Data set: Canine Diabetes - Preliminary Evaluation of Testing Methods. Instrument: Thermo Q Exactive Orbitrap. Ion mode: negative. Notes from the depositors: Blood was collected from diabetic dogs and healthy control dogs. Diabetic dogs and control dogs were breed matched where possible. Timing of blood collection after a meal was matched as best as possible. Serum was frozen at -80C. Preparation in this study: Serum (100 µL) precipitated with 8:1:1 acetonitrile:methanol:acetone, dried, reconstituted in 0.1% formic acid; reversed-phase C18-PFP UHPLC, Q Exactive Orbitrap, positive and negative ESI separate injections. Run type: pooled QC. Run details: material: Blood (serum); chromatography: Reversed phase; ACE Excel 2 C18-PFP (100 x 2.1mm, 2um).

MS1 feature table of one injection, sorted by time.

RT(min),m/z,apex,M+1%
10.95,556.3254,5.1e5,29
10.95,397.2227,2.5e5,21
10.95,365.2099,1.9e5,19
10.97,495.2960,1.2e5,41
10.97,199.0975,3.2e5,11
10.97,313.1656,1.7e5,19
10.97,443.1558,1.6e5,20
10.97,301.1656,1.2e5,19
10.98,493.2443,1.8e5,32
10.98,445.2442,2.2e5,27
10.99,397.2041,8.0e5,23
10.99,251.1264,4.1e5,14
10.99,309.1013,1.4e5,-
11.00,395.1686,2.5e5,23
11.00,557.3284,1.3e5,-
11.01,155.0714,1.5e5,-
11.01,307.0799,6.7e5,16
11.01,261.0743,3.3e5,13
11.01,323.0446,2.0e5,15
11.01,195.1026,1.9e5,10
11.01,329.0617,1.6e5,13
11.01,297.0510,1.4e5,12
11.02,446.2911,6.9e5,26
11.02,539.2496,1.6e5,39
11.03,437.1614,4.4e5,25
11.03,183.0046,1.9e5,-
11.03,301.1655,1.1e5,18
11.06,187.1338,1.1e5,-
11.06,439.2467,1.8e5,26
11.06,450.2791,1.0e5,-
11.07,397.2216,4.1e5,22
11.07,341.1967,4.6e5,20
11.07,365.2098,2.0e5,18
11.08,528.2633,1.9e5,-
11.08,309.1320,1.0e5,17
11.08,331.1761,1.5e5,19
11.09,449.2756,3.9e5,-
11.09,253.1444,1.5e5,18
11.09,201.1495,2.2e5,12
11.10,395.1683,3.6e5,21
11.10,173.1182,1.3e5,11
11.10,199.1338,1.1e5,13
11.11,285.1706,1.6e5,18
11.12,179.0712,1.8e5,-
11.13,265.1443,3.7e5,15
11.13,180.0794,1.3e5,-
11.13,239.1288,1.1e5,13
11.13,197.9631,1.0e5,-
11.14,307.1298,4.5e5,17
11.14,427.2158,2.1e5,26
11.14,190.0509,1.9e5,-
11.15,191.0712,1.7e5,14
11.16,453.2857,1.7e5,32
11.16,407.2799,1.4e5,29
11.16,239.0595,2.5e5,-
11.17,232.9853,1.3e5,-
11.17,462.1771,1.1e5,28
11.18,288.1451,4.2e5,13
11.18,214.0721,2.1e5,9
11.19,381.1552,2.7e5,22
11.19,417.2129,2.0e5,25
11.19,445.2442,9.9e4,29
11.21,211.1339,1.2e5,17
11.21,237.0743,1.2e5,11
11.22,185.1182,5.9e5,12
11.24,323.1632,1.0e5,14
11.24,355.1737,2.9e5,19
11.24,437.0546,1.3e5,24
11.25,241.1444,1.4e5,12
11.26,315.1812,7.1e5,16
11.28,253.1444,4.9e5,16
11.28,227.1288,4.5e5,12
11.29,251.1288,1.6e5,15
11.30,395.1683,2.3e5,18
11.30,288.1452,3.9e5,13
11.30,214.0721,2.7e5,10
11.30,171.0665,1.7e5,9
11.30,359.2075,1.5e5,19
11.31,516.2940,1.9e5,29
11.32,255.1214,1.1e5,11
11.33,146.9386,4.5e5,2
11.33,190.9284,7.0e5,4
11.33,196.1342,2.6e5,12
11.33,188.9515,1.5e5,11
11.33,290.1973,1.5e5,18
11.35,481.2419,2.3e5,28
11.35,129.9758,1.8e5,-
11.35,119.9470,1.4e5,-
11.35,146.9660,1.3e5,-
11.35,287.1863,6.8e5,17
11.35,192.9286,2.8e5,-
11.35,148.9188,1.2e5,-
11.39,409.1842,4.1e5,22
11.39,194.9242,1.1e5,-
11.39,329.2331,2.9e5,20
11.40,287.1862,5.3e5,19
11.41,349.1020,2.7e5,17
11.41,327.1808,3.4e5,17
11.41,462.0693,1.1e5,-
11.41,395.0847,1.1e5,-
11.42,221.0820,5.5e5,15
11.42,400.0986,4.2e5,17
11.42,410.0532,1.6e5,-
11.42,107.0361,4.8e5,-
11.42,145.0519,4.1e5,-
11.42,122.0361,3.4e5,-
11.42,163.0629,2.8e5,-
11.42,131.0362,2.6e5,-
11.42,107.0442,1.9e5,-
11.42,360.1113,1.7e5,-
11.42,157.0519,1.6e5,-
11.42,121.0519,1.5e5,-
11.42,132.0567,1.5e5,-
11.42,401.1835,1.4e5,-
11.42,366.0496,1.3e5,-
11.42,345.1560,1.2e5,-
11.42,133.0520,1.0e5,-
11.42,300.1005,7.7e5,22
11.42,394.0817,6.1e5,-
11.42,310.1295,4.0e5,22
11.42,389.9960,2.5e5,15
11.42,838.3525,2.3e5,54
11.42,345.1910,2.0e5,-
11.42,613.2070,1.9e5,37
11.43,91.0547,6.6e5,-
11.43,619.2231,1.7e5,-
11.43,832.3329,1.5e5,44
11.43,118.0660,1.1e5,-
11.43,98.9955,1.0e5,-
11.43,88.9876,4.3e5,-
11.43,362.1001,2.2e5,-
11.43,315.1805,3.0e5,26
11.43,391.9931,1.5e5,-
11.43,877.3616,1.2e5,-
11.43,878.3647,1.1e5,-
11.43,152.0463,1.1e5,-
11.44,160.8421,5.1e5,-
11.44,162.8390,4.5e5,-
11.44,164.8358,1.8e5,-
11.44,459.2593,2.8e5,29
11.44,916.3703,1.2e5,-
11.45,211.1341,1.3e5,-
11.45,349.1401,7.5e5,22
11.45,955.3848,2.4e5,42
11.45,691.2311,1.5e5,-
11.45,429.0063,1.5e5,-
11.45,434.0968,1.3e5,-
11.45,116.0500,1.2e5,-
11.46,361.0937,6.5e5,-
11.46,107.0361,4.5e5,-
11.46,145.0519,3.1e5,-
11.46,122.0361,2.6e5,-
11.46,163.0626,2.2e5,-
11.46,131.0363,2.2e5,-
11.46,130.0411,1.9e5,-
11.46,388.1135,1.5e5,-
11.46,933.4024,1.4e5,42
11.46,121.0520,1.4e5,-
11.46,431.0045,1.2e5,-
11.46,149.0466,1.1e5,-
11.46,133.0521,1.1e5,-
11.46,401.1107,2.2e5,26
11.46,130.0657,2.0e5,-
11.46,100.0033,1.8e5,-
11.46,949.3686,1.2e5,66
11.46,697.2450,1.0e5,48
11.46,363.0910,2.2e5,25
11.46,201.1496,1.2e5,-
11.47,433.0928,4.8e5,-
11.47,399.1221,2.6e5,-
11.47,449.0652,1.7e5,29
11.47,439.1094,4.0e5,20
11.47,313.2018,1.8e5,17
11.47,341.1960,1.3e5,-
11.47,501.0802,1.0e5,27
11.48,170.8709,1.1e5,-
11.48,110.0359,1.8e5,-
11.48,213.0153,1.3e5,-
11.49,213.1132,1.1e5,13
11.50,242.9433,3.6e5,-
11.50,146.9610,1.1e5,-
11.50,164.9272,3.0e5,-
11.50,294.9856,2.8e5,6
11.51,248.9801,5.6e5,4
11.51,175.9594,1.1e5,-
11.51,113.9890,1.8e5,-
11.51,265.1420,1.4e5,15
11.52,158.9785,1.3e5,-
11.53,88.9876,1.8e5,-
11.53,255.1601,1.3e5,16
11.54,471.1544,2.0e5,24
11.54,477.1715,1.9e5,24
11.54,423.1792,1.2e5,20
11.56,180.8996,1.1e5,-
11.57,166.9243,1.0e5,-
11.58,104.9537,1.9e5,-
11.59,373.2231,9.9e4,23
11.60,213.1132,4.1e5,13
11.60,299.1863,1.5e5,16
11.61,109.0406,3.2e5,-
